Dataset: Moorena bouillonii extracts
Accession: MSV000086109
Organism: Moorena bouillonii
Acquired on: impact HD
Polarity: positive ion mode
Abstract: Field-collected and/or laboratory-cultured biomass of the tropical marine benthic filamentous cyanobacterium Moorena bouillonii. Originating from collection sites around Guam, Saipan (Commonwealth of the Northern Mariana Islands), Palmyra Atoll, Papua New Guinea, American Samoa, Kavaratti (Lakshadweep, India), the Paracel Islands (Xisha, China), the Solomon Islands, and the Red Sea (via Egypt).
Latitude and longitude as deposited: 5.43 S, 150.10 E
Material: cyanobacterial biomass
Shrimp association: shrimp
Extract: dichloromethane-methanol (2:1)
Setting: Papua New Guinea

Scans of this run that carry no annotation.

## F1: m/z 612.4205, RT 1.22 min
#mz,I(rel)
326.185,100
199.077,91
171.080,89
312.168,85
84.997,59
156.115,43
100.082,39
86.065,19
327.187,15
298.188,13
284.173,13
313.172,9
314.171,8
473.223,6
200.079,6
157.119,5

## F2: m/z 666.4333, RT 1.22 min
#mz,I(rel)
666.430,100
239.073,44
479.270,38
366.179,31
634.401,20
622.028,12
271.107,12
663.393,11
224.148,9
352.166,8
480.271,8
649.225,7
511.296,6
157.026,6
353.170,6
139.011,5
398.208,5
384.188,5
635.404,5
246.131,5

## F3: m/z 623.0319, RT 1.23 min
#mz,I(rel)
623.032,100
540.004,87
477.985,34
558.015,28
393.963,20
455.982,18
475.990,17
413.971,14
415.967,12
331.943,10
541.007,9
351.951,8
457.978,6
289.930,5
353.946,4
269.924,4
478.984,4
333.939,4

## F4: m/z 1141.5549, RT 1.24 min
#mz,I(rel)
1141.557,100
1113.559,38
1114.565,23
793.373,12
765.379,10
1115.566,9
349.176,7
794.368,6
321.182,6
668.320,5
1044.499,4
622.028,4
295.162,4
766.384,4
1016.507,3
252.118,3
947.443,3
696.316,3
663.323,3
919.457,3
418.244,2
1116.568,2
446.235,2
890.434,2
891.413,2
1017.518,2
451.239,2
1070.508,2

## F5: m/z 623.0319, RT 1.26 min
#mz,I(rel)
623.032,100
540.004,89
477.986,33
558.015,29
393.963,21
475.990,19
455.984,16
413.971,13
415.967,13
331.944,10
541.007,10
351.951,8
289.930,7
457.978,5
478.982,4
353.945,4
269.923,4
333.939,4
373.958,4
290.915,4

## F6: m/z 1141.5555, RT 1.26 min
#mz,I(rel)
1141.556,100
1113.562,32
1114.562,15
1115.568,12
765.376,8
793.369,5
349.178,4
252.122,4
766.374,4
668.321,4
295.162,4
1044.501,4
622.026,4
321.183,3
1016.523,3
597.278,3
1116.557,3
947.442,3
172.092,3
794.382,3
663.332,3
497.218,3
419.243,2
767.369,2
126.028,2
418.240,2
696.320,2
891.429,2
1054.526,2
625.280,2
1123.561,2
722.334,2
1045.506,2

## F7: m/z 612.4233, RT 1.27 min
#mz,I(rel)
326.186,100
199.077,46
171.079,43
84.997,41
312.169,40
156.115,34
100.083,32
313.173,22
298.192,18
284.173,14
327.188,12
200.082,8
216.081,7
157.119,7
86.065,6
299.195,5

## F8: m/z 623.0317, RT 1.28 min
#mz,I(rel)
623.032,100
540.004,87
477.985,34
558.015,32
393.964,21
475.990,21
455.982,16
413.971,12
415.967,11
331.944,10
541.007,10
351.951,8
289.931,6
457.979,6
269.924,4
353.946,4
287.934,4
395.960,4
290.915,4

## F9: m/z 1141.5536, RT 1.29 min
#mz,I(rel)
1141.557,100
1113.561,37
1114.565,20
793.371,14
349.179,12
1115.573,10
765.372,8
766.380,8
1044.502,8
794.382,6
1045.504,6
252.118,6
1016.494,5
696.308,5
668.325,5
418.241,4
625.279,4
295.167,4
212.121,4
1047.511,3
862.421,3
948.456,3
622.025,3
321.184,3
1017.504,3
669.329,3
663.320,3

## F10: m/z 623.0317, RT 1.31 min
#mz,I(rel)
623.032,100
540.004,85
477.986,32
558.015,28
393.963,20
475.990,18
455.982,16
415.966,13
413.971,12
331.944,10
541.008,8
351.952,7
289.931,6
457.978,5
353.947,4
395.959,4
287.935,4
269.923,4

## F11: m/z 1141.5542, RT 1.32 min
#mz,I(rel)
1141.557,100
1113.560,38
1114.562,19
793.374,11
765.387,11
1044.509,10
794.386,9
1116.576,7
1115.545,7
1016.530,6
252.118,6
349.177,6
295.163,5
1045.511,5
947.459,5
668.316,5
697.317,5
1016.491,5
919.450,4
948.432,4
644.020,4

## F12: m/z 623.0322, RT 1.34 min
#mz,I(rel)
623.032,100
540.004,88
477.985,35
558.015,30
393.964,22
475.990,20
455.983,19
415.966,13
413.970,13
331.944,12
541.007,10
351.950,7
289.931,7
457.979,6
269.924,4
353.946,4
373.956,4
395.960,4

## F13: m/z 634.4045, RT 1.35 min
#mz,I(rel)
634.403,100
239.074,37
366.181,29
352.162,20
479.270,20
224.148,13
210.132,10
367.185,10
240.078,8
156.116,7
353.169,6
232.113,5
124.993,5
480.265,5
355.254,4
225.151,4
377.228,4

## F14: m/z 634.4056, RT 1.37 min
#mz,I(rel)
634.403,100
239.073,66
366.181,37
479.266,27
352.165,24
224.147,9
480.270,9
367.188,9
355.247,6
246.138,5
240.075,4
156.118,4
622.029,3

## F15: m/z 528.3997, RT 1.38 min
#mz,I(rel)
214.162,100
242.159,96
100.083,80
156.115,44
228.143,42
200.146,29
86.065,21
215.166,18
229.147,10
243.165,10
404.229,8
201.148,6
87.068,6
145.078,5

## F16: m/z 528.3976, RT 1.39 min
#mz,I(rel)
214.163,100
100.083,91
242.160,78
156.116,41
215.167,21
200.146,21
228.141,19
243.165,17
86.065,12
101.084,6
470.281,6
406.246,5
404.227,5
229.145,5
157.119,4

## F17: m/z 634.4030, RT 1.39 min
#mz,I(rel)
634.406,100
239.074,81
366.178,43
479.268,31
240.079,17
352.161,17
224.147,10
367.182,8
355.249,8
480.272,8
156.113,5
622.043,4
353.176,4
232.118,4

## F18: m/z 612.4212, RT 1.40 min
#mz,I(rel)
326.187,100
199.078,66
171.081,56
312.168,55
156.115,45
84.997,45
100.083,34
544.254,28
327.185,18
439.275,16
216.086,14
417.146,13
313.171,12
298.187,8
503.224,8
545.266,7

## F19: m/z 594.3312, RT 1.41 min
#mz,I(rel)
226.084,100
282.114,93
453.248,89
339.175,43
566.337,37
295.191,32
336.161,31
594.330,29
209.056,28
454.249,27
111.053,24
211.114,23
395.201,23
567.338,22
210.131,21
227.087,21
481.248,20
196.113,15
382.173,14
283.113,14
280.133,13
183.039,12
86.066,11
413.213,11
482.254,11
455.242,10
300.128,9
531.325,9
337.174,9
268.102,9
296.192,8
265.088,8
228.081,7
281.134,7
154.100,7
340.173,7

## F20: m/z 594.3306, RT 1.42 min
#mz,I(rel)
282.114,100
453.248,76
226.084,69
209.057,30
566.336,28
594.333,25
295.189,23
481.245,22
111.052,22
339.177,21
283.118,21
454.251,20
336.162,18
86.065,15
395.207,15
382.173,14
313.198,14
211.115,13
567.338,13
227.089,12
280.135,12
196.114,11
268.099,10
210.130,10
265.086,8
183.036,6
198.127,5
284.122,5
340.174,4
210.059,4
228.078,4

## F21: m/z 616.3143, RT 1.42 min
#mz,I(rel)
616.313,100
540.004,42
558.016,16
477.986,15
544.256,14
393.965,11
455.983,11
475.988,11
413.973,9
415.968,6
331.943,5
545.258,5
327.191,4
351.948,4
329.946,3
373.958,3
312.169,3
457.982,3
395.959,3
287.934,3
100.084,3
291.929,3
84.996,3
199.078,3
267.927,3
156.113,2
326.182,2
289.932,2
269.921,2
245.921,2
519.995,2
311.936,2
125.963,2
186.946,2
602.021,2
200.080,2

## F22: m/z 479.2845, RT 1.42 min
#mz,I(rel)
479.284,100
477.268,49
168.013,17
343.188,15
170.009,9
341.173,7
344.193,4
172.006,4
342.182,3
349.999,3

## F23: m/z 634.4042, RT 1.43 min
#mz,I(rel)
634.403,100
239.075,76
352.165,30
479.271,27
366.184,24
367.182,19
480.270,11
224.146,10
355.250,7
210.129,7
246.131,6
240.076,5
353.161,5
124.995,5
632.297,4
232.116,4
379.213,4
622.034,4

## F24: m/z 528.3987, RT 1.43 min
#mz,I(rel)
214.163,100
100.083,83
242.159,58
156.115,15
215.166,9
101.087,7
200.145,6
467.267,6
228.143,6
243.157,6
332.210,5
268.090,5

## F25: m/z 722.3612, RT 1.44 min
#mz,I(rel)
164.085,100
290.127,78
403.216,24
99.015,17
262.130,13
291.129,10
165.089,7
404.219,7

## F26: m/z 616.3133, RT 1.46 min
#mz,I(rel)
616.314,100
540.003,93
558.014,43
475.991,30
477.986,30
393.962,22
455.982,18
415.970,16
351.951,15
413.972,14
289.930,12
544.253,11
331.948,10
84.997,10
353.945,8
391.965,6
411.971,6
349.952,6
327.189,6
199.077,6
326.189,6
329.948,6
291.926,6
269.921,6
156.115,5
457.981,5
333.938,5
494.001,5
373.963,5
290.913,5
245.922,4
417.151,4
602.014,4
200.081,4
287.932,4
336.939,4

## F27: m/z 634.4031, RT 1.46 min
#mz,I(rel)
634.406,100
239.073,53
366.180,27
479.268,16
352.168,16
367.189,10
246.130,7
210.133,7
224.145,6
480.275,5
240.073,4
232.110,4
355.245,4
377.237,3
265.151,3
156.116,3
353.169,3

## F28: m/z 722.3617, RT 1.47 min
#mz,I(rel)
164.085,100
290.126,75
403.216,27
99.015,19
291.130,16
165.088,12
262.130,11
404.220,7

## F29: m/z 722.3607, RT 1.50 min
#mz,I(rel)
164.085,100
290.126,73
403.216,20
291.129,19
99.015,16
262.128,15
165.089,13
404.220,6

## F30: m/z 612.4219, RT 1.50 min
#mz,I(rel)
171.080,100
326.185,98
199.077,82
312.169,74
84.998,53
100.083,42
156.115,37
544.250,29
210.131,20
298.186,17
610.370,17
313.166,16
244.118,14
200.081,13
327.191,12
241.086,12
357.167,10
469.286,10
157.118,10
284.170,10
86.066,9

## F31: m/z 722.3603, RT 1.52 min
#mz,I(rel)
164.085,100
290.127,84
403.215,26
291.129,17
99.014,16
262.128,14
165.089,11
404.216,6

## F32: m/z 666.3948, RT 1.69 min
#mz,I(rel)
666.393,100
620.385,37
621.396,22
352.168,20
593.337,18
465.257,13
622.037,12
625.367,11
257.082,10
588.359,9
210.127,9
225.052,8
634.363,8
635.369,8
540.006,7
564.361,7
497.282,7
384.192,6
552.364,6
370.167,6
310.149,6
466.256,6
525.367,6
239.072,5

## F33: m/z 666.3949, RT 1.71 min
#mz,I(rel)
666.395,100
620.386,39
593.339,24
257.088,17
225.055,15
622.028,15
621.391,11
224.150,11
634.375,10
338.150,8
594.342,8
384.194,8
518.357,7
210.132,7
366.184,7
352.160,6
588.353,6
239.072,6
465.257,5
370.176,5
638.394,5
377.230,5

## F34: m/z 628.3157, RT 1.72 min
#mz,I(rel)
216.084,100
625.036,24
244.118,12
217.087,12
544.253,10
226.082,8
234.099,7
282.113,6

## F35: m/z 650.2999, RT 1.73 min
#mz,I(rel)
650.300,100
648.459,3

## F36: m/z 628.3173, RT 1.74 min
#mz,I(rel)
216.085,100
217.089,20
244.118,13
413.215,11
625.035,9
226.084,8
206.100,7
282.115,7
234.097,6
111.053,5
86.065,5
300.127,4
544.255,4

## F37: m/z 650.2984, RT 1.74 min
#mz,I(rel)
650.298,100
390.134,2
435.203,1
332.106,1

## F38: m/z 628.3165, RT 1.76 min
#mz,I(rel)
216.085,100
217.087,16
244.117,16
544.255,9
226.083,7
234.096,7
413.217,6
206.099,5
515.231,5
625.036,5
282.115,4

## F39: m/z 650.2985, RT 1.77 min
#mz,I(rel)
650.299,100
390.145,2
547.234,1

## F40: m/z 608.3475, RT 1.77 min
#mz,I(rel)
226.084,100
282.115,89
467.267,69
309.208,38
580.356,29
495.261,26
111.052,26
395.201,25
608.346,24
339.172,23
336.166,23
396.187,23
283.115,23
209.056,20
468.272,18
225.132,15
300.126,13
183.039,12
413.222,10
86.065,10
224.147,9
280.134,9
265.087,9
337.169,8
581.346,8
298.153,8
469.262,8
227.085,6
284.115,6
496.268,5
228.077,5
210.132,5
284.171,5
199.074,4
100.081,4
171.081,4
